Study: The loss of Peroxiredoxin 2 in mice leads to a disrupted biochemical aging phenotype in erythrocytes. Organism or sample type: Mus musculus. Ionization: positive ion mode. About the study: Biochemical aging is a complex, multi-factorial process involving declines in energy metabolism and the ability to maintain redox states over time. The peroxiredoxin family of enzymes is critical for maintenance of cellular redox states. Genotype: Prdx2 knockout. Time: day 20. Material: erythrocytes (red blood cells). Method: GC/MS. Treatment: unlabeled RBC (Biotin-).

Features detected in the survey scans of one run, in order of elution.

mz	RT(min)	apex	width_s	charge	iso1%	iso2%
51.2	3.51	9.4e4	2	-	-	-
111.2	3.52	1.3e5	1	-	-	-
53.0	3.52	1.3e5	1	-	-	-
52.1	3.52	1.1e5	2	-	-	-
178.2	3.53	2.2e5	1	-	-	-
148.3	3.53	1.3e5	2	-	-	-
161.5	3.53	8.6e4	2	-	-	-
179.2	3.53	6.8e4	1	-	-	-
176.9	3.53	6.3e4	1	-	-	-
151.2	3.54	2.7e5	1	-	-	-
162.2	3.54	2.3e5	1	-	-	-
152.0	3.54	7.3e4	1	-	-	-
281.2	3.54	1.7e5	3	-	-	-
169.4	3.55	2.6e5	1	-	-	-
64.0	3.55	2.2e5	1	-	-	-
63.0	3.55	1.3e5	1	-	-	-
186.2	3.55	1.3e5	1	-	-	-
119.7	3.55	8.8e4	3	-	-	-
50.3	3.55	8.5e4	2	-	-	-
168.6	3.55	8.2e4	1	-	-	-
167.6	3.55	6.3e4	1	-	-	-
155.1	3.55	2.2e5	1	-	-	-
174.2	3.55	1.2e5	2	-	-	-
282.2	3.55	1.1e5	1	-	-	-
175.1	3.55	8.8e4	1	-	-	-
79.0	3.55	9.1e4	2	-	-	-
221.1	3.55	8.0e4	1	-	-	-
88.2	3.56	1.1e5	1	-	-	-
125.9	3.56	9.6e4	1	-	-	-
53.1	3.56	2.9e5	1	-	-	-
129.2	3.56	2.7e5	1	-	-	-
140.2	3.56	2.5e5	1	-	-	-
97.2	3.56	1.8e5	2	-	-	-
154.8	3.56	1.7e5	1	-	-	-
112.2	3.56	1.7e5	1	-	-	-
82.0	3.56	1.3e5	1	-	-	-
83.1	3.56	1.1e5	1	-	-	-
153.6	3.56	9.9e4	1	-	-	-
139.3	3.56	8.6e4	1	-	-	-
194.1	3.57	6.8e4	4	-	-	-
190.1	3.57	9.1e4	2	-	-	-
267.1	3.58	9.4e4	2	-	-	-
91.0	3.58	8.5e4	3	-	-	-
206.3	3.59	7.9e4	2	-	-	-
88.1	3.60	8.1e4	1	-	-	-
209.1	3.60	9.7e4	1	-	-	-
65.6	3.61	7.0e4	2	-	-	-
76.7	3.61	2.3e5	2	-	-	-
91.2	3.62	7.5e4	2	-	-	-
105.1	3.63	2.7e5	1	-	-	-
120.1	3.63	2.1e5	4	-	-	-
50.7	3.63	9.0e4	2	-	-	-
79.2	3.63	6.8e4	2	-	-	-
104.2	3.63	8.9e4	1	-	-	-
63.1	3.63	7.2e4	2	-	-	-
61.1	3.65	8.3e4	1	-	-	-
190.4	3.65	8.6e4	2	-	-	-
145.6	3.65	7.2e4	4	-	-	-
56.1	3.66	2.5e5	2	-	-	-
70.1	3.66	2.4e5	1	-	-	-
57.1	3.66	1.9e5	3	-	-	-
85.3	3.66	1.1e5	2	-	-	-
54.1	3.66	7.4e4	2	-	-	-
71.0	3.67	2.1e5	2	-	-	-
85.8	3.67	2.1e5	2	-	-	-
100.1	3.67	1.5e5	2	-	-	-
102.0	3.67	8.4e4	2	-	-	-
129.0	3.67	2.9e5	1	-	-	-
173.3	3.67	1.3e5	1	-	-	-
114.0	3.67	8.3e4	1	-	-	-
156.2	3.67	7.9e4	1	-	-	-
127.6	3.68	7.9e4	1	-	-	-
68.0	3.68	7.4e4	2	-	-	-
96.2	3.69	8.3e4	2	-	-	-
264.7	3.70	2.0e5	2	-	-	-
279.1	3.70	1.3e5	1	-	-	-
252.1	3.70	1.2e5	1	-	-	-
251.1	3.70	7.4e4	1	-	-	-
280.1	3.70	1.9e5	2	-	-	-
249.0	3.70	1.7e5	2	-	-	-
84.1	3.70	7.1e4	4	-	-	-
249.9	3.70	6.9e4	2	-	-	-
158.7	3.72	1.0e5	1	-	-	-
107.8	3.72	7.5e4	1	-	-	-
66.9	3.72	7.2e4	2	-	-	-
70.0	3.72	2.7e5	2	-	-	-
118.1	3.72	2.4e5	1	-	-	-
55.1	3.72	2.3e5	1	-	-	-
215.3	3.72	2.2e5	1	-	-	-
88.1	3.72	1.9e5	1	-	-	-
187.1	3.72	1.2e5	1	-	-	-
95.8	3.72	1.2e5	2	-	-	-
246.3	3.72	1.2e5	1	-	-	-
102.0	3.72	1.2e5	2	-	-	-
65.7	3.72	1.1e5	2	-	-	-
83.1	3.72	1.1e5	2	-	-	-
163.0	3.72	9.7e4	1	-	-	-
194.2	3.72	9.4e4	2	-	-	-
248.4	3.72	8.3e4	1	-	-	-
81.1	3.72	7.1e4	1	-	-	-
93.0	3.72	6.4e4	1	-	-	-
169.1	3.72	6.4e4	2	-	-	-
57.1	3.72	2.9e5	1	-	-	-
203.1	3.72	2.7e5	1	-	-	-
105.0	3.72	2.7e5	1	-	-	-
161.1	3.72	2.6e5	1	1	13	-
247.2	3.72	2.5e5	1	1	29	-
173.3	3.72	2.5e5	1	-	-	-
130.1	3.72	2.4e5	2	-	-	-
120.0	3.72	1.9e5	2	-	-	-
159.1	3.72	1.9e5	1	-	-	-
172.8	3.72	1.8e5	1	-	-	-
143.0	3.72	1.8e5	1	-	-	-
114.0	3.72	1.5e5	2	-	-	-
104.0	3.72	1.4e5	1	-	-	-
258.9	3.72	1.4e5	1	-	-	-
66.0	3.72	1.3e5	1	-	-	-
113.1	3.72	1.3e5	1	-	-	-
89.0	3.72	1.3e5	1	-	-	-
129.3	3.72	1.2e5	2	-	-	-
259.6	3.72	1.2e5	1	-	-	-
144.1	3.72	1.1e5	1	-	-	-
172.1	3.72	1.0e5	1	-	-	-
160.1	3.72	9.4e4	1	-	-	-
267.2	3.72	8.6e4	1	-	-	-
81.8	3.72	8.6e4	1	-	-	-
80.2	3.72	8.5e4	1	-	-	-
213.1	3.72	8.3e4	1	-	-	-
128.5	3.72	7.4e4	1	-	-	-
151.0	3.72	7.1e4	1	-	-	-
108.3	3.72	7.1e4	1	-	-	-
106.0	3.72	7.0e4	1	-	-	-
141.3	3.72	6.4e4	1	-	-	-
257.2	3.72	6.3e4	1	-	-	-
216.3	3.73	1.9e5	1	-	-	-
246.0	3.73	9.7e4	2	-	-	-
206.6	3.74	2.7e5	1	-	-	-
66.4	3.74	7.0e4	3	-	-	-
68.6	3.75	1.2e5	2	-	-	-
96.3	3.75	6.3e4	2	-	-	-
282.2	3.76	8.2e4	1	-	-	-
87.2	3.76	6.4e4	1	-	-	-
126.2	3.77	1.1e5	4	-	-	-
66.1	3.77	8.7e4	2	-	-	-
141.1	3.77	7.6e4	2	-	-	-
120.3	3.77	1.0e5	3	-	-	-
78.0	3.77	7.6e4	6	-	-	-
103.1	3.77	6.4e4	2	-	-	-
105.1	3.78	9.7e4	1	-	-	-
125.6	3.78	8.6e4	3	-	-	-
146.2	3.79	1.0e5	2	-	-	-
132.8	3.80	7.3e4	1	-	-	-
283.2	3.80	8.2e4	2	-	-	-
145.7	3.81	6.8e4	2	-	-	-
206.1	3.81	1.3e5	2	-	-	-
280.6	3.81	1.2e5	4	-	-	-
193.1	3.82	1.1e5	6	-	-	-
66.0	3.82	7.3e4	3	-	-	-
221.4	3.82	6.5e4	2	-	-	-
169.9	3.82	9.5e4	3	-	-	-
116.2	3.83	1.0e5	2	-	-	-
157.9	3.83	6.4e4	1	-	-	-
145.2	3.83	7.6e4	1	-	-	-
206.5	3.84	1.2e5	2	-	-	-
190.0	3.84	7.0e4	2	-	-	-
131.2	3.85	6.4e4	5	-	-	-
132.8	3.86	8.4e4	2	-	-	-
133.4	3.86	6.5e4	3	-	-	-
206.1	3.87	6.4e4	2	-	-	-
187.5	3.87	6.9e4	2	-	-	-
114.3	3.88	2.3e5	2	-	-	-
101.0	3.88	1.0e5	1	-	-	-
189.1	3.88	8.8e4	4	-	-	-
54.1	3.89	2.9e5	1	-	-	-
197.2	3.89	1.2e5	1	-	-	-
181.9	3.89	1.2e5	2	-	-	-
50.3	3.89	9.1e4	2	-	-	-
98.0	3.89	7.9e4	2	-	-	-
52.3	3.89	7.3e4	2	-	-	-
84.2	3.89	2.9e5	1	-	-	-
113.0	3.89	1.8e5	1	-	-	-
97.0	3.89	1.7e5	2	-	-	-
68.1	3.89	1.6e5	2	-	-	-
106.1	3.89	1.4e5	1	-	-	-
79.1	3.89	1.2e5	1	-	-	-
51.1	3.89	1.1e5	3	-	-	-
83.3	3.89	7.1e4	1	-	-	-
53.2	3.89	6.8e4	1	-	-	-
114.0	3.90	1.5e5	2	-	-	-
154.1	3.90	1.2e5	1	-	-	-
206.3	3.90	1.0e5	4	-	-	-
99.2	3.90	1.0e5	1	-	-	-
167.7	3.90	7.3e4	1	-	-	-
96.0	3.90	1.1e5	3	-	-	-
133.1	3.90	9.9e4	8	-	-	-
282.1	3.90	9.3e4	4	-	-	-
120.1	3.91	2.4e5	2	-	-	-
105.0	3.91	2.2e5	1	-	-	-
105.4	3.91	1.2e5	2	-	-	-
103.0	3.91	8.4e4	2	-	-	-
205.4	3.91	6.8e4	1	-	-	-
117.0	3.91	6.8e4	2	-	-	-
146.3	3.92	1.4e5	4	-	-	-
65.6	3.92	6.3e4	2	-	-	-
66.0	3.93	8.1e4	2	-	-	-
248.1	3.95	1.1e5	1	1	29	14
99.9	3.95	8.7e4	2	-	-	-
193.1	3.96	8.8e4	2	-	-	-
145.5	3.96	7.8e4	2	-	-	-
61.0	3.96	6.7e4	1	-	-	-
282.3	3.97	6.2e4	4	-	-	-
170.1	3.97	7.4e4	3	-	-	-
146.3	3.97	1.4e5	3	-	-	-
280.7	3.97	9.9e4	2	-	-	-
206.4	3.99	8.4e4	4	-	-	-
85.9	3.99	7.2e4	3	-	-	-
205.9	3.99	6.3e4	4	-	-	-
221.2	4.00	8.8e4	2	1	24	-
208.1	4.01	1.7e5	5	-	-	-
187.6	4.02	6.8e4	1	-	-	-
63.0	4.03	6.3e4	1	-	-	-
71.3	4.03	2.2e5	2	-	-	-
98.2	4.03	1.6e5	1	-	-	-
141.3	4.03	1.3e5	1	-	-	-
125.2	4.03	1.3e5	1	-	-	-
68.1	4.03	1.0e5	1	-	-	-
85.0	4.03	8.7e4	2	-	-	-
70.1	4.04	2.8e5	1	-	-	-
85.3	4.04	1.5e5	2	-	-	-
57.2	4.04	1.4e5	1	-	-	-
124.1	4.04	1.3e5	1	-	-	-
113.1	4.04	1.2e5	1	1	16	-
96.0	4.04	1.2e5	2	-	-	-
54.1	4.04	9.4e4	2	-	-	-
67.0	4.04	7.9e4	1	-	-	-
70.9	4.04	2.0e5	2	-	-	-
55.2	4.04	1.8e5	1	-	-	-
84.0	4.04	1.1e5	2	-	-	-
141.0	4.04	7.8e4	1	-	-	-
189.1	4.06	6.4e4	2	-	-	-
206.1	4.07	6.5e4	2	-	-	-
248.3	4.07	1.0e5	2	-	-	-
158.1	4.08	3.0e5	2	-	-	-
190.2	4.08	9.8e4	2	-	-	-
159.1	4.08	9.6e4	1	-	-	-
224.1	4.09	2.9e5	1	-	-	-
76.1	4.09	2.5e5	2	-	-	-
70.0	4.09	2.4e5	1	-	-	-
173.2	4.09	2.1e5	1	-	-	-
130.3	4.09	2.0e5	1	-	-	-
316.2	4.09	1.7e5	1	-	-	-
189.1	4.09	1.7e5	2	-	-	-
137.1	4.09	1.7e5	1	-	-	-
120.1	4.09	1.7e5	1	-	-	-
116.1	4.09	1.6e5	1	-	-	-
99.2	4.09	1.6e5	2	-	-	-
134.1	4.09	1.6e5	2	-	-	-
196.1	4.09	1.5e5	1	1	22	-
178.1	4.09	1.3e5	1	-	-	-
56.1	4.09	1.2e5	1	-	-	-
157.4	4.09	1.2e5	1	-	-	-
57.1	4.09	1.2e5	1	-	-	-
177.4	4.09	1.1e5	2	-	-	-
66.2	4.09	1.1e5	2	-	-	-
89.0	4.09	1.1e5	1	-	-	-
63.1	4.09	1.0e5	1	-	-	-
55.1	4.09	1.0e5	3	-	-	-
122.0	4.09	9.7e4	1	-	-	-
172.3	4.09	9.1e4	2	-	-	-
118.1	4.09	8.7e4	1	-	-	-
225.2	4.09	8.2e4	2	-	-	-
60.1	4.09	7.9e4	2	-	-	-
167.2	4.09	7.7e4	1	-	-	-
171.5	4.09	7.4e4	1	-	-	-
113.2	4.09	7.2e4	1	-	-	-
52.1	4.09	6.9e4	2	-	-	-
250.3	4.09	6.8e4	1	-	-	-
129.2	4.09	6.6e4	1	-	-	-
179.1	4.09	6.5e4	1	-	-	-
61.0	4.09	6.2e4	2	-	-	-
115.1	4.09	2.8e5	1	-	-	-
101.1	4.09	2.2e5	1	-	-	-
144.1	4.09	1.8e5	1	-	-	-
103.1	4.09	1.7e5	1	-	-	-
205.1	4.09	1.4e5	1	-	-	-
102.1	4.09	1.3e5	1	-	-	-
121.0	4.09	1.2e5	2	-	-	-
119.2	4.09	1.2e5	1	-	-	-
87.1	4.09	1.1e5	1	-	-	-
177.0	4.09	1.0e5	1	-	-	-
209.2	4.09	9.4e4	3	-	-	-
258.2	4.09	7.5e4	1	-	-	-
85.2	4.09	7.3e4	2	-	-	-
88.2	4.09	6.9e4	1	-	-	-
105.1	4.09	9.0e4	2	-	-	-
56.1	4.12	1.4e5	1	-	-	-
102.1	4.12	1.0e5	1	-	-	-
110.1	4.12	9.5e4	1	-	-	-
146.1	4.12	1.1e5	2	-	-	-
190.4	4.12	7.1e4	2	-	-	-
66.0	4.13	1.1e5	1	-	-	-
84.4	4.13	7.0e4	2	-	-	-
120.4	4.14	7.1e4	2	-	-	-
188.6	4.14	1.0e5	2	-	-	-
295.2	4.16	1.9e5	1	-	-	-
191.1	4.16	1.6e5	2	-	-	-
209.1	4.16	1.3e5	1	1	19	-
296.2	4.16	8.4e4	1	-	-	-
205.2	4.16	6.3e4	1	-	-	-
206.3	4.17	9.9e4	3	-	-	-
281.2	4.17	1.4e5	2	-	-	-
66.2	4.17	1.0e5	2	-	-	-
170.0	4.19	9.1e4	3	-	-	-
193.2	4.19	1.2e5	9	-	-	-
65.9	4.19	6.8e4	5	-	-	-
105.1	4.20	1.0e5	1	-	-	-
318.1	4.20	1.9e5	1	1	22	14
225.2	4.20	1.6e5	1	1	19	-
187.8	4.21	7.5e4	2	-	-	-
221.1	4.21	7.4e4	2	-	-	-
143.1	4.22	6.4e4	1	-	-	-
115.1	4.22	1.3e5	1	-	-	-
145.0	4.22	7.7e4	2	-	-	-
70.0	4.22	7.2e4	5	-	-	-
58.1	4.23	1.5e5	2	-	-	-
172.4	4.24	6.5e4	1	-	-	-
187.4	4.24	7.1e4	1	-	-	-
281.1	4.24	1.3e5	5	-	-	-
145.7	4.24	8.0e4	1	-	-	-
84.0	4.26	6.3e4	2	-	-	-
146.2	4.26	8.3e4	7	-	-	-
120.2	4.28	1.0e5	2	-	-	-
117.1	4.28	7.0e4	2	-	-	-
148.5	4.28	9.9e4	3	-	-	-
131.1	4.29	6.8e4	3	-	-	-
267.0	4.30	7.2e4	2	-	-	-
57.1	4.30	1.9e5	1	-	-	-
84.2	4.30	6.9e4	1	-	-	-
206.5	4.32	2.7e5	2	-	-	-
208.8	4.32	7.0e4	2	-	-	-
295.1	4.32	1.3e5	1	-	-	-
206.2	4.32	1.3e5	3	-	-	-
130.9	4.32	6.4e4	1	-	-	-
69.3	4.33	1.4e5	2	-	-	-
146.3	4.34	1.2e5	4	-	-	-
120.3	4.34	9.3e4	1	-	-	-
100.1	4.34	2.1e5	1	-	-	-
86.0	4.34	9.7e4	2	-	-	-
99.3	4.34	7.8e4	1	-	-	-
129.9	4.35	2.9e5	3	-	-	-
173.0	4.35	8.3e4	1	-	-	-
96.1	4.35	6.9e4	2	-	-	-
68.5	4.36	1.2e5	3	-	-	-
114.2	4.36	2.7e5	1	-	-	-
282.1	4.36	6.5e4	2	-	-	-
218.3	4.37	2.5e5	1	-	-	-
175.1	4.37	2.4e5	1	-	-	-
56.1	4.37	2.1e5	2	-	-	-
86.1	4.37	2.1e5	1	-	-	-
203.1	4.37	2.1e5	2	-	-	-
105.1	4.37	1.9e5	1	-	-	-
51.0	4.37	1.8e5	1	-	-	-
151.1	4.37	1.4e5	2	-	-	-
187.3	4.37	1.3e5	1	-	-	-
113.1	4.37	1.1e5	2	-	-	-
94.1	4.37	1.1e5	1	-	-	-
85.0	4.37	1.0e5	1	-	-	-
53.0	4.37	1.0e5	2	-	-	-
205.2	4.37	1.0e5	1	-	-	-
67.9	4.37	7.8e4	2	-	-	-
99.0	4.37	7.5e4	1	-	-	-
217.5	4.37	1.6e5	1	-	-	-
78.1	4.38	6.3e4	3	-	-	-
206.6	4.39	1.0e5	1	-	-	-
170.1	4.39	8.4e4	1	-	-	-
59.4	4.41	6.8e4	2	-	-	-
146.5	4.42	1.5e5	2	-	-	-
221.1	4.43	2.5e5	2	1	25	18
209.0	4.44	6.6e4	2	-	-	-
170.0	4.45	7.7e4	3	-	-	-
206.4	4.45	1.3e5	2	-	-	-
120.1	4.46	1.1e5	6	-	-	-
84.0	4.46	9.1e4	2	-	-	-
76.0	4.47	2.3e5	2	-	-	-
131.1	4.47	2.1e5	2	-	-	-
189.1	4.47	1.8e5	1	-	-	-
133.1	4.47	1.6e5	3	-	-	-
180.1	4.47	1.4e5	1	-	-	-
225.0	4.47	1.0e5	3	-	-	-
100.9	4.47	9.7e4	1	-	-	-
190.1	4.47	9.6e4	2	-	-	-
218.2	4.47	8.0e4	1	-	-	-
152.1	4.47	7.7e4	1	-	-	-
99.3	4.47	7.2e4	2	-	-	-
58.1	4.47	2.5e5	1	-	-	-
71.1	4.47	2.3e5	1	-	-	-
101.7	4.47	1.6e5	1	-	-	-
70.1	4.47	1.6e5	1	-	-	-
318.1	4.47	1.5e5	1	1	29	20
86.2	4.47	1.5e5	2	-	-	-
